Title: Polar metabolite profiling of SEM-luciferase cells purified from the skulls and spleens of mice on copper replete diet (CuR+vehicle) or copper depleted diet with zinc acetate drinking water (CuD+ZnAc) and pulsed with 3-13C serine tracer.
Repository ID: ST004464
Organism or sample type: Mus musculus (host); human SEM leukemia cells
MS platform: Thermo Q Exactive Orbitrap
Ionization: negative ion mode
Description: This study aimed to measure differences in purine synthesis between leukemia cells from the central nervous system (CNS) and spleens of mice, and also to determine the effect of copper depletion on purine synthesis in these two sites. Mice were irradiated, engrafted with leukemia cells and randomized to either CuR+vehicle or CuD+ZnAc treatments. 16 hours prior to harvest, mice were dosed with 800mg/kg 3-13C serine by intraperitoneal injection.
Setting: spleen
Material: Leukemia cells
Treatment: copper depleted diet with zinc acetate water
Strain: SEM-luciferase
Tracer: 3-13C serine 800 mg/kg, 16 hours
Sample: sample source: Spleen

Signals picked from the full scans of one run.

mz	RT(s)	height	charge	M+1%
247.978	224	3.2e6	-	-
395.182	225	3.5e6	-	-
194.012	225	3.0e6	-	-
394.916	229	3.2e6	-	-
141.985	229	2.9e6	-	-
202.005	229	2.2e6	-	-
325.185	231	3.1e6	-	-
88.218	231	1.4e6	-	-
262.984	232	2.9e6	-	-
84.975	233	3.4e6	-	-
126.968	233	3.0e6	-	-
175.025	233	2.6e6	-	-
168.046	234	2.9e6	-	-
109.983	234	2.9e6	-	-
292.965	235	3.1e6	-	-
78.906	235	2.8e6	-	-
813.927	236	3.4e6	-	-
156.001	237	1.9e6	-	-
618.957	239	2.6e6	-	-
176.984	240	3.4e6	-	-
241.974	240	3.0e6	-	-
129.020	241	3.2e6	-	-
245.976	242	2.2e6	-	-
382.966	243	3.1e6	-	-
214.995	243	2.6e6	-	-
215.987	244	2.0e6	-	-
197.983	245	3.3e6	-	-
229.016	247	3.3e6	-	-
198.986	247	2.8e6	-	-
170.980	247	2.7e6	-	-
201.997	247	2.7e6	-	-
88.107	248	3.4e6	-	-
88.108	249	2.7e6	-	-
152.993	250	3.2e6	-	-
94.996	250	2.9e6	-	-
128.036	250	2.8e6	-	-
258.008	253	2.8e6	-	-
261.990	257	3.1e6	-	-
154.003	258	3.0e6	-	-
228.008	258	2.9e6	-	-
178.987	259	3.6e6	-	-
230.995	259	2.8e6	-	-
139.023	259	2.6e6	-	-
138.969	259	2.4e6	-	-
147.015	260	2.3e6	-	-
197.983	262	3.5e6	-	-
84.975	262	2.0e6	-	-
259.963	263	3.1e6	-	-
220.974	263	2.4e6	-	-
257.952	264	3.4e6	-	-
168.046	264	2.6e6	-	-
169.988	264	2.3e6	-	-
156.001	266	3.2e6	-	-
197.982	266	3.1e6	-	-
394.758	267	3.6e6	-	-
174.015	267	3.2e6	-	-
241.975	268	2.6e6	-	-
177.002	268	2.5e6	-	-
201.997	268	1.7e6	-	-
164.072	271	2.0e6	-	-
219.983	271	1.9e6	-	-
283.988	272	3.1e6	-	-
94.981	272	3.1e6	-	-
140.990	272	1.9e6	-	-
293.177	272	1.6e6	-	-
84.975	272	1.5e6	-	-
261.990	273	2.1e6	-	-
198.015	273	2.1e6	-	-
319.004	273	1.7e6	-	-
111.986	273	1.6e6	-	-
214.010	273	9.9e5	-	-
167.005	274	2.9e6	-	-
123.009	274	2.3e6	-	-
197.983	274	2.1e6	-	-
338.958	275	1.4e6	-	-
126.968	276	2.5e6	-	-
222.982	276	2.3e6	-	-
136.004	276	1.1e6	-	-
814.922	278	3.5e6	-	-
335.018	278	3.1e6	-	-
99.009	278	2.0e6	-	-
142.963	278	2.0e6	-	-
150.002	278	1.9e6	-	-
109.041	278	1.4e6	-	-
625.951	279	2.1e6	-	-
418.943	279	1.5e6	-	-
277.009	279	1.2e6	-	-
196.041	279	9.1e5	-	-
909.024	280	1.4e6	-	-
170.010	280	1.1e6	-	-
205.160	280	8.9e5	-	-
176.018	280	8.9e5	-	-
261.062	281	1.2e6	-	-
136.994	281	1.1e6	-	-
141.985	281	8.3e5	-	-
822.914	282	2.0e6	-	-
394.924	282	1.9e6	-	-
242.177	282	1.5e6	-	-
180.988	282	9.7e5	-	-
292.965	283	2.4e6	-	-
576.770	283	1.5e6	-	-
410.961	283	1.3e6	-	-
380.987	283	1.1e6	-	-
261.990	283	1.1e6	-	-
138.002	284	3.2e6	-	-
106.041	284	2.1e6	-	-
395.182	284	2.1e6	-	-
396.998	284	1.1e6	-	-
87.009	284	9.9e5	-	-
428.933	286	2.8e6	-	-
283.987	286	1.3e6	-	-
170.992	286	8.8e5	-	-
142.999	286	8.1e5	-	-
372.958	287	1.9e6	-	-
110.025	287	1.0e6	-	-
95.014	287	7.9e5	-	-
99.009	288	1.6e6	-	-
815.924	288	8.2e5	-	-
594.980	289	2.9e6	-	-
721.160	289	1.8e6	-	-
277.990	289	1.2e6	-	-
88.105	289	8.5e5	-	-
178.988	289	6.7e5	-	-
205.982	289	6.6e5	-	-
218.975	289	6.2e5	-	-
96.009	289	5.8e5	-	-
707.145	290	2.2e6	-	-
343.968	290	1.8e6	-	-
157.124	290	1.1e6	-	-
153.993	291	2.0e6	-	-
396.935	291	9.6e5	-	-
761.971	291	7.4e5	-	-
119.035	291	6.6e5	-	-
198.986	292	7.8e5	-	-
693.130	292	6.3e5	-	-
83.025	294	1.6e6	-	-
161.036	294	9.0e5	-	-
91.717	294	7.4e5	-	-
105.022	294	7.2e5	-	-
245.039	295	3.0e6	-	-
791.018	296	1.5e6	-	-
263.972	296	8.4e5	-	-
75.009	296	3.9e5	-	-
204.086	297	1.0e6	-	-
258.091	298	1.2e6	-	-
212.076	298	8.7e5	-	-
121.030	298	6.6e5	-	-
88.988	298	5.1e5	-	-
154.058	299	2.2e6	-	-
155.976	299	1.6e6	-	-
395.173	299	1.6e6	-	-
395.001	301	2.8e6	-	-
258.978	301	1.9e6	-	-
214.010	301	6.3e5	-	-
94.996	301	6.3e5	-	-
138.968	301	4.6e5	-	-
199.991	302	1.0e6	-	-
257.872	303	1.1e6	-	-
218.990	303	8.6e5	-	-
828.898	304	9.5e5	-	-
226.010	304	9.5e5	-	-
333.019	304	6.5e5	-	-
134.047	305	1.2e6	-	-
152.985	305	6.5e5	-	-
154.981	305	5.9e5	-	-
185.987	305	4.6e5	-	-
136.994	309	6.1e5	-	-
99.009	310	1.6e6	-	-
90.028	310	9.5e5	-	-
418.943	310	8.6e5	-	-
323.063	310	6.5e5	-	-
194.011	310	5.8e5	-	-
214.995	310	5.5e5	-	-
151.994	310	4.9e5	-	-
221.082	310	4.1e5	-	-
151.981	311	2.6e6	-	-
159.030	311	1.9e6	-	-
815.925	311	7.8e5	-	-
113.025	311	5.7e5	-	-
109.983	311	5.2e5	-	-
141.019	312	2.8e6	-	-
140.990	313	5.0e5	-	-
735.176	314	1.3e6	-	-
88.107	314	7.2e5	-	-
168.046	314	5.9e5	-	-
85.030	315	2.0e6	-	-
91.717	315	6.4e5	-	-
122.025	315	5.8e5	-	-
377.055	318	2.7e6	-	-
138.992	318	5.2e5	-	-
196.041	318	4.5e5	-	-
141.020	319	3.2e6	-	-
588.992	319	9.1e5	-	-
85.004	320	8.4e5	-	-
395.008	321	1.6e6	-	-
288.042	321	7.0e5	-	-
91.717	321	6.3e5	-	-
276.017	322	2.5e6	-	-
217.021	322	8.9e5	-	-
395.996	324	1.3e6	-	-
